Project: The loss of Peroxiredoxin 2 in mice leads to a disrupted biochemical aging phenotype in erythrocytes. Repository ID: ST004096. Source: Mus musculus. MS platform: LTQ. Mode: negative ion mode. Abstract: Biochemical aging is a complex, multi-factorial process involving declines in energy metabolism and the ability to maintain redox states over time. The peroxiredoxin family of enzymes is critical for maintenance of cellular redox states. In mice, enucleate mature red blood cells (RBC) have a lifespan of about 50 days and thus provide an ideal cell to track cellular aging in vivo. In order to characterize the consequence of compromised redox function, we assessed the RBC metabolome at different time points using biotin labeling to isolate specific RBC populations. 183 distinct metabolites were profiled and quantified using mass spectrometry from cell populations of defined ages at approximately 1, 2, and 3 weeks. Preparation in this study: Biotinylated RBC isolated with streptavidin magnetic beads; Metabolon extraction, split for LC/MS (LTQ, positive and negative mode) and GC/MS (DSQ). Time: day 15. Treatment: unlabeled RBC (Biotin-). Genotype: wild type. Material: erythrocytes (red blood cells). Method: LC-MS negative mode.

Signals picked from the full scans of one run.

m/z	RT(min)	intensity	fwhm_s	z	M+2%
659.4	5.30	6.4e3	3	-	-
176.2	5.30	5.5e3	5	-	-
559.2	5.30	4.9e3	4	-	-
422.1	5.30	4.8e3	5	-	-
224.2	5.30	2.7e3	3	-	-
263.2	5.31	8.3e3	2	-	-
486.0	5.31	8.3e3	2	-	-
401.2	5.31	8.2e3	3	-	-
620.7	5.31	5.4e3	5	-	-
514.6	5.31	5.1e3	5	-	-
178.3	5.31	5.0e3	2	-	-
546.6	5.31	4.8e3	3	-	-
350.2	5.31	4.4e3	4	-	-
102.4	5.31	4.1e3	3	-	-
308.3	5.31	3.9e3	6	-	-
309.3	5.31	1.2e4	5	-	-
819.4	5.31	7.4e3	4	-	-
430.9	5.31	5.1e3	5	-	-
722.5	5.31	4.0e3	3	-	-
680.4	5.31	3.9e3	4	-	-
846.2	5.31	3.7e3	3	-	-
456.4	5.32	1.3e4	4	-	-
242.4	5.32	1.3e4	2	-	-
447.4	5.32	1.2e4	5	-	-
180.2	5.32	6.4e3	2	-	-
364.3	5.33	1.1e4	4	-	-
389.1	5.33	6.7e3	3	-	-
550.6	5.33	5.5e3	3	-	-
390.3	5.33	5.0e3	5	-	-
265.2	5.33	3.0e3	2	-	-
137.1	5.33	1.0e4	8	-	-
393.1	5.33	5.3e3	3	-	-
472.1	5.33	5.1e3	5	-	-
643.6	5.33	4.4e3	2	-	-
290.5	5.33	4.3e3	1	-	-
237.2	5.33	4.3e3	3	-	-
637.0	5.33	2.6e3	3	-	-
288.3	5.34	9.7e3	2	-	-
414.4	5.34	9.3e3	6	-	-
542.2	5.34	8.5e3	2	-	-
422.7	5.34	8.2e3	3	-	-
572.5	5.34	7.7e3	3	-	-
514.2	5.34	7.5e3	4	-	-
581.7	5.34	7.0e3	3	-	-
678.5	5.34	6.7e3	3	-	-
465.4	5.34	6.3e3	3	-	-
471.2	5.34	6.1e3	5	-	-
194.1	5.34	5.8e3	2	-	-
682.3	5.34	5.0e3	3	-	-
883.9	5.34	4.5e3	6	-	-
627.4	5.34	4.3e3	3	-	-
844.3	5.34	4.1e3	4	-	-
170.2	5.34	3.2e3	5	-	-
523.4	5.34	3.0e3	6	-	-
518.9	5.35	1.2e4	3	-	-
375.2	5.35	1.1e4	6	-	-
153.1	5.35	1.0e4	3	-	-
699.4	5.35	9.5e3	2	-	-
234.4	5.35	9.3e3	2	-	-
472.9	5.35	9.1e3	3	-	-
192.3	5.35	9.0e3	4	-	-
448.5	5.35	8.7e3	3	-	-
723.4	5.35	8.6e3	2	-	-
692.5	5.35	8.6e3	2	-	-
577.4	5.35	8.3e3	3	-	-
600.5	5.35	8.3e3	2	-	-
537.3	5.35	8.3e3	3	1	-
435.4	5.35	8.0e3	3	-	-
766.5	5.35	8.0e3	2	-	-
861.1	5.35	7.4e3	3	-	-
466.6	5.35	7.2e3	3	-	-
495.2	5.35	5.7e3	8	-	-
709.4	5.35	4.9e3	5	-	-
370.3	5.35	4.7e3	3	-	-
503.1	5.35	4.1e3	3	-	-
396.2	5.35	3.7e3	3	-	-
575.4	5.35	2.1e3	3	-	-
480.0	5.35	1.2e4	2	-	-
848.0	5.35	1.1e4	3	-	-
554.5	5.35	1.1e4	5	-	-
201.2	5.35	9.2e3	4	-	-
247.3	5.35	9.1e3	2	-	-
148.3	5.35	8.5e3	2	-	-
858.7	5.35	7.8e3	2	-	-
593.6	5.35	7.5e3	3	-	-
671.5	5.35	7.3e3	2	-	-
639.6	5.35	5.7e3	2	-	-
524.5	5.35	5.4e3	2	-	-
130.1	5.35	5.0e3	3	-	-
556.8	5.35	3.9e3	3	-	-
362.2	5.35	3.9e3	7	-	-
552.6	5.35	3.8e3	6	-	-
623.9	5.35	3.5e3	6	-	-
888.1	5.35	3.0e3	3	-	-
887.1	5.35	2.3e3	5	-	-
217.2	5.36	1.2e4	2	-	-
354.1	5.36	1.1e4	3	-	-
548.3	5.36	9.3e3	2	-	-
530.1	5.36	6.4e3	2	-	-
680.9	5.36	6.2e3	3	-	-
